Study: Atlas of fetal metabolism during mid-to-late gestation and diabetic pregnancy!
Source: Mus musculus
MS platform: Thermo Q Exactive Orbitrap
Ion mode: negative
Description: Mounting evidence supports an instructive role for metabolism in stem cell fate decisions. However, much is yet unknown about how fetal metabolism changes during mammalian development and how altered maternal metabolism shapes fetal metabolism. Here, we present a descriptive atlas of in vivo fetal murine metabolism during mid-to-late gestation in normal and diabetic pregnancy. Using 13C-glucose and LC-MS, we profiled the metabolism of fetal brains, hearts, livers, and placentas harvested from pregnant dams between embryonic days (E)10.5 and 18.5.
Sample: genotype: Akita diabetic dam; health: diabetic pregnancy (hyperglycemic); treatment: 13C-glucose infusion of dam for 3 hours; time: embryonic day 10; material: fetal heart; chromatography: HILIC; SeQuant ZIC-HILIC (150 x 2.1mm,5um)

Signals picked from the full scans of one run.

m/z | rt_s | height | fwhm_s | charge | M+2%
444.7792 | 1174 | 2.2e4 | 32 | - | -
724.6123 | 1174 | 1.6e4 | 21 | - | -
125.9585 | 1174 | 1.6e4 | 25 | - | -
416.7632 | 1174 | 1.5e4 | 21 | - | -
618.6479 | 1174 | 1.5e4 | 18 | - | -
808.5923 | 1174 | 1.5e4 | 21 | - | -
628.6896 | 1174 | 1.2e4 | 25 | - | -
358.7986 | 1177 | 1.4e5 | 29 | - | -
336.8167 | 1177 | 9.3e4 | 25 | - | -
420.7990 | 1177 | 7.5e4 | 29 | - | -
292.8272 | 1177 | 4.8e4 | 25 | - | -
414.7648 | 1177 | 4.6e4 | 25 | - | -
458.7553 | 1177 | 4.5e4 | 25 | - | -
360.7965 | 1177 | 4.1e4 | 29 | - | -
580.6930 | 1177 | 3.4e4 | 21 | - | -
496.7102 | 1177 | 3.4e4 | 21 | - | -
436.7729 | 1177 | 3.3e4 | 21 | - | -
374.7725 | 1177 | 3.2e4 | 21 | - | -
520.7281 | 1177 | 3.0e4 | 36 | - | -
338.8144 | 1177 | 2.4e4 | 25 | - | -
542.7364 | 1177 | 2.4e4 | 25 | - | -
422.7968 | 1177 | 2.2e4 | 21 | - | -
626.7184 | 1177 | 2.2e4 | 25 | - | -
398.8165 | 1177 | 1.8e4 | 21 | - | -
460.7530 | 1177 | 1.7e4 | 18 | - | -
498.7083 | 1177 | 1.6e4 | 18 | - | -
642.6928 | 1177 | 1.6e4 | 21 | - | -
522.7245 | 1177 | 1.6e4 | 29 | - | -
604.6718 | 1177 | 1.6e4 | 21 | - | -
294.8252 | 1177 | 1.3e4 | 14 | - | -
558.7101 | 1177 | 1.2e4 | 14 | - | -
232.9044 | 1181 | 1.9e4 | 36 | - | -
406.8229 | 1181 | 1.6e4 | 25 | - | -
502.7595 | 1181 | 1.4e4 | 21 | - | -
445.7809 | 1181 | 1.4e4 | 29 | - | -
420.8142 | 1185 | 1.5e4 | 18 | - | -
500.7384 | 1185 | 1.3e4 | 29 | - | -
182.9962 | 1188 | 3.1e4 | 57 | - | -
266.0100 | 1188 | 2.9e4 | 64 | - | -
378.8009 | 1188 | 1.7e4 | 32 | - | -
482.7622 | 1188 | 1.6e4 | 25 | - | -
380.8215 | 1188 | 1.4e4 | 25 | - | -
190.8908 | 1188 | 1.2e4 | 25 | - | -
324.8554 | 1188 | 1.2e4 | 32 | - | -
418.7939 | 1188 | 1.1e4 | 14 | - | -
172.9159 | 1192 | 3.9e4 | 77 | - | -
298.8762 | 1192 | 3.5e4 | 32 | - | -
364.8477 | 1192 | 2.8e4 | 32 | - | -
256.8632 | 1192 | 2.5e4 | 36 | - | -
360.8260 | 1192 | 2.5e4 | 36 | - | -
156.9383 | 1192 | 2.2e4 | 57 | - | -
486.7857 | 1192 | 1.9e4 | 28 | - | -
254.8623 | 1192 | 1.6e4 | 32 | - | -
278.8770 | 1192 | 1.6e4 | 28 | - | -
178.9022 | 1192 | 1.5e4 | 142 | - | -
320.8337 | 1192 | 1.5e4 | 29 | - | -
409.9300 | 1192 | 1.5e4 | 29 | - | -
376.7995 | 1192 | 1.4e4 | 14 | - | -
484.7641 | 1192 | 1.2e4 | 21 | - | -
343.9582 | 1192 | 1.1e4 | 32 | - | -
296.8555 | 1195 | 2.3e4 | 29 | - | -
362.8278 | 1195 | 2.2e4 | 32 | - | -
404.8401 | 1195 | 2.1e4 | 25 | - | -
470.8120 | 1195 | 2.1e4 | 32 | - | -
304.8599 | 1195 | 1.9e4 | 39 | - | -
402.8196 | 1195 | 1.6e4 | 22 | - | -
466.7886 | 1195 | 1.4e4 | 29 | - | -
372.8771 | 1195 | 1.2e4 | 50 | - | -
282.9024 | 1199 | 5.8e4 | 39 | - | -
183.0297 | 1199 | 4.7e4 | 25 | - | -
238.8882 | 1199 | 4.4e4 | 43 | - | -
174.9169 | 1199 | 3.2e4 | 50 | - | -
327.9843 | 1199 | 2.7e4 | 46 | - | -
426.7947 | 1199 | 2.2e4 | 29 | - | -
393.9559 | 1199 | 2.2e4 | 57 | - | -
468.7911 | 1199 | 1.7e4 | 22 | - | -
287.9921 | 1199 | 1.7e4 | 43 | - | -
240.8892 | 1202 | 4.5e4 | 50 | - | -
344.8515 | 1202 | 3.2e4 | 53 | - | -
410.8223 | 1202 | 2.7e4 | 50 | - | -
450.8149 | 1202 | 2.0e4 | 46 | - | -
322.8945 | 1202 | 1.5e4 | 39 | - | -
322.8705 | 1202 | 1.3e4 | 57 | - | -
210.9252 | 1202 | 1.2e4 | 43 | - | -
280.8817 | 1206 | 3.3e4 | 53 | - | -
348.8741 | 1206 | 3.0e4 | 50 | - | -
388.8666 | 1206 | 2.9e4 | 46 | - | -
346.8533 | 1206 | 2.2e4 | 46 | - | -
386.8460 | 1206 | 1.9e4 | 43 | - | -
308.8816 | 1206 | 1.7e4 | 78 | - | -
306.0024 | 1206 | 1.2e4 | 43 | - | -
416.8411 | 1210 | 9.0e4 | 57 | - | -
522.8045 | 1210 | 2.1e4 | 53 | - | -
454.8385 | 1210 | 1.9e4 | 50 | - | -
408.8537 | 1210 | 1.7e4 | 18 | - | -
452.8180 | 1210 | 1.2e4 | 36 | - | -
182.9553 | 1213 | 6.4e4 | 162 | - | -
240.9494 | 1213 | 1.2e4 | 155 | - | -
183.0283 | 1220 | 4.0e4 | 39 | - | -
316.8919 | 1220 | 1.2e4 | 179 | - | -
